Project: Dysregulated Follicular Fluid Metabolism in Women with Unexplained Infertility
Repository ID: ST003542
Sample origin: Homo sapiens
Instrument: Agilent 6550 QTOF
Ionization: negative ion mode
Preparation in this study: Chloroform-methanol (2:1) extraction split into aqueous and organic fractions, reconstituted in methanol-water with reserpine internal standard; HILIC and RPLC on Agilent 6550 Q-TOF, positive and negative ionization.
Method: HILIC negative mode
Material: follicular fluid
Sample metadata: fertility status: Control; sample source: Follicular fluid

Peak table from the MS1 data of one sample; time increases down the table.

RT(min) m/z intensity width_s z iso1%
8.54 110.0228 4.5e2 26 - -
8.59 635.0434 1.3e3 121 1 45
8.59 122.8897 1.2e3 47 - -
8.59 244.0215 8.3e2 54 - -
8.59 419.0706 6.9e2 84 - -
8.59 234.9135 6.0e2 14 - -
8.59 450.0552 5.9e2 35 - -
8.59 291.0396 5.3e2 22 - -
8.59 755.1239 4.8e2 43 - -
8.59 433.0637 4.2e2 13 - -
8.63 152.0303 1.2e3 80 - -
8.63 156.9395 9.1e2 67 - -
8.63 436.5619 4.4e2 17 - -
8.63 394.2744 4.4e2 17 - -
8.63 129.0159 3.9e2 20 - -
8.64 137.0286 1.3e3 61 - -
8.64 253.0097 1.1e3 17 - -
8.64 362.1244 7.9e2 35 - -
8.64 773.1363 7.2e2 111 - -
8.64 332.0648 5.6e2 35 - -
8.64 423.0732 5.5e2 20 - -
8.64 479.0613 5.0e2 18 - -
8.66 287.0670 7.5e2 23 - -
8.66 255.2258 7.0e2 150 - -
8.66 150.8846 6.1e2 52 - -
8.66 370.1093 5.5e2 23 - -
8.72 251.0005 1.4e3 18 - -
8.72 193.0477 9.3e2 34 - -
8.72 362.1291 7.6e2 23 - -
8.72 802.1276 4.4e2 14 - -
8.72 234.9692 4.2e2 23 - -
8.72 427.0789 3.8e2 11 - -
8.77 516.5508 1.0e3 17 - -
8.77 195.0447 9.3e2 34 - -
8.77 512.2809 7.0e2 13 - -
8.77 502.0625 4.9e2 29 - -
8.80 149.9876 1.1e3 30 - -
8.80 203.7930 8.1e2 107 - -
8.80 185.0067 6.9e2 23 - -
8.80 271.9689 5.9e2 30 - -
8.80 371.0974 5.8e2 24 - -
8.80 275.0411 5.4e2 15 - -
8.80 101.9201 5.2e2 24 - -
8.80 402.9561 3.8e2 16 - -
8.82 114.0198 1.1e3 36 - -
8.82 207.0082 9.9e2 35 - -
8.82 308.0797 8.5e2 21 - -
8.82 196.9854 6.2e2 17 - -
8.84 521.1412 2.0e3 42 - -
8.84 511.2795 1.8e3 20 - -
8.84 280.9725 1.7e3 32 - -
8.84 193.9924 1.6e3 32 - -
8.84 227.9631 1.5e3 57 - -
8.84 207.0046 9.2e2 25 - -
8.84 195.0361 8.4e2 20 - -
8.84 159.8535 6.8e2 17 - -
8.84 212.0048 6.7e2 15 - -
8.84 225.0017 6.5e2 16 - -
8.84 333.0947 5.9e2 23 - -
8.84 146.9810 5.2e2 23 - -
8.84 454.3132 5.2e2 32 - -
8.84 346.8638 4.8e2 26 - -
8.84 634.0655 4.1e2 19 - -
8.87 427.2771 2.0e3 43 - -
8.87 212.9987 1.3e3 42 - -
8.87 288.9791 1.2e3 42 - -
8.87 200.7994 1.1e3 114 - -
8.87 348.0782 7.2e2 10 - -
8.87 273.0294 7.1e2 11 - -
8.87 307.0207 6.1e2 28 - -
8.87 337.0872 6.0e2 23 - -
8.87 262.9372 4.8e2 21 - -
8.94 415.0635 2.1e3 36 - -
8.94 150.9828 1.8e3 39 - -
8.94 196.8054 1.8e3 110 - -
8.94 201.0313 8.4e2 17 - -
8.94 520.1466 5.5e2 35 - -
8.94 232.9224 5.1e2 25 - -
8.97 455.3088 1.8e3 43 1 27
8.97 192.9925 1.3e3 42 - -
8.97 100.9224 1.2e3 47 - -
8.97 387.0509 9.1e2 45 - -
8.97 159.8407 8.6e2 17 - -
8.97 252.9591 7.4e2 19 - -
8.97 296.0233 6.0e2 19 - -
8.97 272.9671 4.4e2 34 - -
9.01 269.9720 8.8e2 52 - -
9.01 308.0763 8.5e2 31 - -
9.01 423.0187 6.7e2 26 - -
9.01 310.0778 6.2e2 45 - -
9.01 229.9601 6.1e2 33 - -
9.01 301.0865 5.9e2 31 - -
9.01 503.0582 5.5e2 52 - -
9.01 311.0735 4.5e2 14 - -
9.03 509.5526 1.4e3 126 - -
9.03 208.9510 1.0e3 39 - -
9.03 522.1441 7.5e2 39 - -
9.03 431.1666 4.9e2 30 - -
9.04 287.9273 1.1e3 45 - -
9.04 404.0642 9.2e2 36 - -
9.04 473.0558 9.1e2 18 - -
9.04 277.0678 6.2e2 28 - -
9.04 138.0171 5.5e2 17 - -
9.11 325.0329 1.9e3 30 - -
9.11 649.0579 1.7e3 123 1 36
9.11 328.1431 1.1e3 15 - -
9.11 429.0659 6.5e2 28 - -
9.11 634.0602 4.8e2 15 - -
9.15 157.8580 1.7e3 56 - -
9.15 250.9990 1.5e3 35 - -
9.15 421.0198 1.3e3 58 - -
9.15 328.9750 1.2e3 49 - -
9.15 384.9949 8.6e2 24 - -
9.15 289.0627 6.4e2 13 - -
9.15 507.5527 6.1e2 19 - -
9.15 724.0656 5.5e2 21 - -
9.15 664.0898 5.2e2 21 - -
9.19 516.5549 1.5e3 135 - -
9.19 298.0254 1.1e3 146 - -
9.19 516.0464 1.1e3 123 - -
9.19 114.9997 9.8e2 33 - -
9.19 171.0133 9.7e2 85 - -
9.19 450.0606 7.6e2 39 - -
9.19 525.0485 7.6e2 74 - -
9.19 233.9978 6.0e2 42 - -
9.19 351.0426 5.7e2 30 - -
9.19 163.0174 5.5e2 29 - -
9.19 537.0197 4.9e2 15 - -
9.19 529.1311 4.8e2 26 - -
9.23 311.1605 2.0e3 129 - -
9.23 515.0518 1.8e3 23 2 59
9.23 306.9346 1.7e3 74 - -
9.23 191.0499 1.6e3 192 - -
9.23 487.0528 1.6e3 74 - -
9.23 435.0724 1.5e3 37 - -
9.23 451.0650 1.4e3 123 - -
9.23 391.0893 1.4e3 15 - -
9.23 495.0559 1.4e3 53 2 53
9.23 842.1207 1.2e3 33 - -
9.23 827.1085 1.2e3 138 1 61
9.23 436.0641 1.1e3 61 2 69
9.23 265.0877 1.1e3 51 - -
9.23 312.9801 1.0e3 92 - -
9.23 473.0628 1.0e3 53 2 73
9.23 160.0569 1.0e3 29 - -
9.23 317.0172 9.8e2 48 - -
9.23 165.0154 9.7e2 62 - -
9.23 384.9984 8.9e2 45 - -
9.23 502.0626 7.5e2 18 - -
9.23 231.0812 7.4e2 77 - -
9.23 618.0589 7.3e2 20 - -
9.23 817.1256 7.1e2 92 - -
9.23 558.1826 6.4e2 26 - -
9.23 530.1974 6.1e2 58 - -
9.23 256.0507 5.1e2 18 - -
9.23 501.0557 4.8e2 27 - -
9.29 616.0494 1.9e3 136 - -
9.29 339.1912 1.6e3 133 1 27
9.29 610.3447 1.5e3 18 1 52
9.29 309.1662 1.3e3 37 - -
9.29 524.0571 1.2e3 85 2 68
9.29 400.9939 1.1e3 27 - -
9.29 244.0219 1.0e3 44 - -
9.29 382.0911 9.5e2 43 - -
9.29 499.2315 9.0e2 39 - -
9.29 577.3453 9.0e2 31 - -
9.29 137.8874 8.6e2 104 - -
9.29 433.0592 8.1e2 57 - -
9.29 351.0847 8.1e2 30 - -
9.29 841.1274 7.7e2 143 - -
9.29 455.0611 7.4e2 46 - -
9.29 437.0675 7.2e2 41 - -
9.29 481.0548 7.1e2 18 - -
9.29 427.0850 7.1e2 37 - -
9.29 469.2086 6.7e2 14 - -
9.29 429.0059 6.5e2 40 - -
9.29 573.2655 6.4e2 43 - -
9.29 219.0425 6.3e2 30 - -
9.29 341.0332 6.2e2 39 - -
9.29 558.1895 6.1e2 41 - -
9.29 440.1076 5.3e2 28 - -
9.29 461.1579 5.1e2 28 - -
9.34 291.0942 2.1e3 60 - -
9.34 388.1220 2.0e3 48 - -
9.34 245.0884 1.9e3 37 - -
9.34 487.1525 1.8e3 50 - -
9.34 431.1091 1.7e3 29 1 41
9.34 395.0900 1.6e3 33 1 35
9.34 400.1201 1.5e3 40 - -
9.34 256.8153 1.4e3 28 - -
9.34 399.1044 1.3e3 30 - -
9.34 412.1048 1.2e3 27 - -
9.34 379.0746 1.2e3 38 - -
9.34 539.4192 1.1e3 31 - -
9.34 357.0793 1.1e3 51 - -
9.34 390.9580 1.1e3 50 - -
9.34 297.1450 1.0e3 38 - -
9.34 250.0683 1.0e3 33 - -
9.34 414.1371 9.4e2 40 - -
9.34 371.0951 9.3e2 44 - -
9.34 321.0654 8.8e2 36 - -
9.34 471.1570 8.3e2 32 - -
9.34 549.3172 8.0e2 25 - -
9.34 439.1013 7.7e2 41 - -
9.34 130.9933 7.7e2 91 - -
9.34 547.0654 7.5e2 105 - -
9.34 489.1497 7.5e2 42 - -
9.34 174.0540 7.0e2 71 - -
9.34 397.2183 6.7e2 73 - -
9.34 335.1202 6.7e2 137 - -
9.34 617.2898 6.0e2 105 - -
9.34 245.0320 5.6e2 31 - -
9.34 314.9745 5.1e2 42 - -
9.34 405.1709 4.5e2 22 - -
9.34 397.1595 4.4e2 33 - -
9.34 488.9771 4.3e2 37 - -
9.40 212.9639 1.7e3 114 - -
9.40 331.0996 1.7e3 57 - -
9.40 423.0793 1.6e3 32 - -
9.40 390.9546 1.6e3 38 - -
9.40 291.0243 1.4e3 59 - -
9.40 389.1042 1.2e3 44 - -
9.40 459.1589 1.1e3 56 - -
9.40 145.0558 1.0e3 52 - -
9.40 402.1241 1.0e3 59 - -
9.40 297.0752 9.8e2 42 - -
9.40 376.9591 9.3e2 25 - -
9.40 330.0769 8.9e2 48 - -
9.40 430.1239 8.8e2 29 - -
9.40 353.1909 8.5e2 39 - -
9.40 197.9534 8.5e2 59 - -
9.40 394.0951 8.4e2 25 - -
9.40 332.0645 8.2e2 44 - -
9.40 155.0604 8.2e2 18 - -
9.40 401.1190 7.9e2 49 - -
9.40 289.0567 7.8e2 35 - -
9.40 300.0336 7.6e2 139 - -
9.40 273.0303 6.8e2 48 - -
9.40 129.0145 6.8e2 103 - -
9.40 332.9872 5.3e2 66 - -
9.40 428.1185 4.6e2 20 - -
9.49 386.9773 2.1e3 30 - -
9.49 359.0907 2.0e3 48 1 32
9.49 355.9894 1.5e3 29 - -
9.49 177.0337 1.4e3 56 - -
9.49 300.9636 9.4e2 45 - -
9.49 165.0349 9.3e2 83 - -
9.49 318.0869 8.6e2 30 - -
9.49 453.0616 8.2e2 33 - -
9.49 310.0880 7.5e2 34 - -
9.49 171.0102 7.2e2 29 - -
9.49 268.0756 7.1e2 41 - -
9.49 421.1436 4.9e2 27 - -
9.49 196.0307 4.7e2 32 - -
9.56 217.0238 1.7e3 73 - -
9.56 275.0463 1.6e3 41 - -
9.56 250.9760 1.6e3 46 - -
9.56 181.0314 1.3e3 25 - -
9.56 316.0535 1.3e3 47 - -
9.56 366.2405 1.3e3 34 - -
9.56 430.8265 1.1e3 51 - -
9.56 132.8948 9.9e2 98 - -
9.56 126.9003 9.5e2 77 - -
9.56 169.8288 9.0e2 66 - -
9.56 398.8533 8.5e2 43 - -
9.56 239.0116 7.2e2 57 - -
9.56 217.9018 6.4e2 22 - -
9.56 216.0913 5.9e2 32 - -
9.64 558.1656 1.9e3 20 - -
9.64 276.8712 1.9e3 55 - -
9.64 304.0550 1.4e3 72 - -
9.64 287.0638 1.2e3 94 - -
9.64 365.0393 1.0e3 76 - -
9.64 186.0717 9.0e2 36 - -
9.64 159.0071 8.9e2 92 - -
9.64 246.0507 7.6e2 75 - -
9.64 315.8950 5.4e2 35 - -
9.70 260.9112 2.0e3 66 - -
9.70 412.8154 1.5e3 51 1 36
9.70 270.9334 1.4e3 62 - -
9.70 330.9902 1.1e3 87 - -
9.70 256.9549 1.0e3 30 - -
9.70 360.9998 9.1e2 21 - -
9.70 272.9299 8.8e2 44 - -
9.70 275.0821 8.6e2 72 - -
9.70 331.9108 5.7e2 55 - -
9.77 396.8560 1.4e3 46 - -
9.77 272.8826 1.3e3 25 - -
9.77 271.8906 1.2e3 34 - -
9.77 146.0402 8.0e2 107 - -
9.77 131.0777 4.3e2 13 - -
9.82 275.8733 2.0e3 55 - -
9.82 252.9193 1.3e3 48 - -
9.82 442.8570 1.2e3 29 - -
9.82 350.8629 9.0e2 51 - -
9.82 138.9264 4.5e2 22 - -
9.84 168.9576 1.8e3 48 - -
9.84 278.9229 1.4e3 51 - -
9.84 157.9376 8.5e2 46 - -
9.84 195.8994 7.0e2 59 - -
9.84 275.9278 5.5e2 22 - -
9.84 414.8666 4.7e2 14 - -
9.86 196.9887 1.6e3 51 - -
9.86 276.9248 1.6e3 73 - -
9.86 332.9083 1.1e3 70 - -
9.86 200.9462 9.5e2 52 - -
9.86 318.8801 9.5e2 51 - -
9.86 158.9357 8.2e2 43 - -
9.86 249.9310 8.2e2 26 - -
9.86 305.0597 7.0e2 30 - -
9.86 190.8876 6.5e2 52 - -
9.86 432.8218 6.4e2 43 - -
9.86 316.8951 5.2e2 18 - -
9.86 618.2741 4.2e2 9 - -
9.93 404.9828 7.5e2 43 - -
9.93 140.9720 6.0e2 29 - -
9.97 330.9104 1.9e3 86 - -
9.97 272.8850 1.5e3 22 - -
9.97 148.8590 1.2e3 68 - -
9.97 354.8459 1.2e3 51 - -
9.97 353.8490 7.1e2 41 - -
9.97 198.9852 6.4e2 34 - -
9.97 247.9341 6.1e2 26 - -
9.97 349.8659 5.2e2 39 - -
9.99 269.8938 1.9e3 43 - -
9.99 295.8799 1.6e3 51 - -
9.99 296.8807 1.5e3 36 - -
9.99 335.8950 1.4e3 43 - -
9.99 255.0103 1.2e3 63 - -
9.99 291.8973 8.8e2 36 - -
9.99 178.9783 8.6e2 51 - -
9.99 142.9686 8.1e2 39 - -
9.99 306.0581 8.0e2 45 - -
9.99 374.8559 7.8e2 51 - -
9.99 280.9213 4.9e2 20 - -
9.99 129.8871 4.5e2 30 - -
9.99 448.8358 3.9e2 22 - -
10.03 338.8867 1.9e3 51 - -
10.03 187.0657 9.4e2 34 - -
10.03 217.9046 8.9e2 33 - -
10.03 238.9094 7.3e2 25 - -
10.03 218.9014 6.8e2 43 - -
10.03 397.8557 5.5e2 46 - -
10.07 251.0304 2.0e3 97 - -
10.07 177.8980 1.7e3 59 - -
10.07 261.0497 1.7e3 66 - -
10.07 189.0180 1.3e3 68 - -
10.07 402.9878 1.2e3 55 - -
10.07 494.9282 9.5e2 24 - -
10.07 444.8535 8.4e2 46 - -
10.07 268.0787 6.5e2 52 - -
10.07 263.0464 6.4e2 55 - -
10.13 368.8746 2.1e3 59 - -
10.13 165.8314 1.3e3 90 - -
10.13 237.9114 1.2e3 46 - -
10.13 267.0651 1.2e3 71 - -
10.13 225.0374 1.1e3 96 - -
10.13 272.9281 1.0e3 29 - -
10.13 361.0886 9.6e2 38 - -
10.13 250.9282 6.7e2 14 - -
10.13 490.7897 5.4e2 43 - -
10.13 386.1408 5.3e2 46 - -
10.13 341.0282 4.3e2 33 - -
10.21 134.9714 1.7e3 74 - -
10.21 299.8116 1.7e3 20 - -
10.21 128.0069 1.4e3 59 - -
10.21 232.0583 1.2e3 57 - -
10.21 290.0574 1.1e3 107 - -
10.21 436.9620 1.1e3 15 - -
10.21 374.9968 1.0e3 28 - -
10.21 151.0203 1.0e3 47 - -
10.21 435.9643 8.6e2 33 - -
10.21 375.0962 8.5e2 32 - -
10.21 220.0584 8.4e2 119 - -
10.21 332.0649 7.8e2 86 - -
10.21 351.0853 7.4e2 27 - -
10.21 330.0726 7.3e2 37 - -
10.21 283.0653 7.3e2 22 - -
10.21 431.1644 6.9e2 81 - -
10.21 300.9594 6.9e2 26 - -
10.21 339.0257 6.3e2 29 - -
10.21 303.0663 6.1e2 20 - -
10.21 278.0605 6.0e2 28 - -
10.21 474.1702 5.5e2 18 - -
10.21 403.1671 5.4e2 26 - -
10.21 354.1354 5.1e2 28 - -
10.21 249.9691 4.8e2 33 - -
10.25 196.8721 1.8e3 19 - -
10.25 177.0342 1.6e3 42 - -
10.25 186.8676 1.3e3 17 - -
10.25 141.0621 1.3e3 41 - -
10.25 119.0134 1.3e3 157 - -
10.25 459.1592 1.1e3 134 - -
10.25 443.0867 1.0e3 28 - -
10.25 201.8286 1.0e3 24 - -
10.25 412.1052 1.0e3 35 - -
10.25 343.1024 7.2e2 38 - -
10.25 473.1676 7.1e2 44 - -
10.25 171.0054 7.0e2 38 - -
10.25 256.0530 6.9e2 137 - -
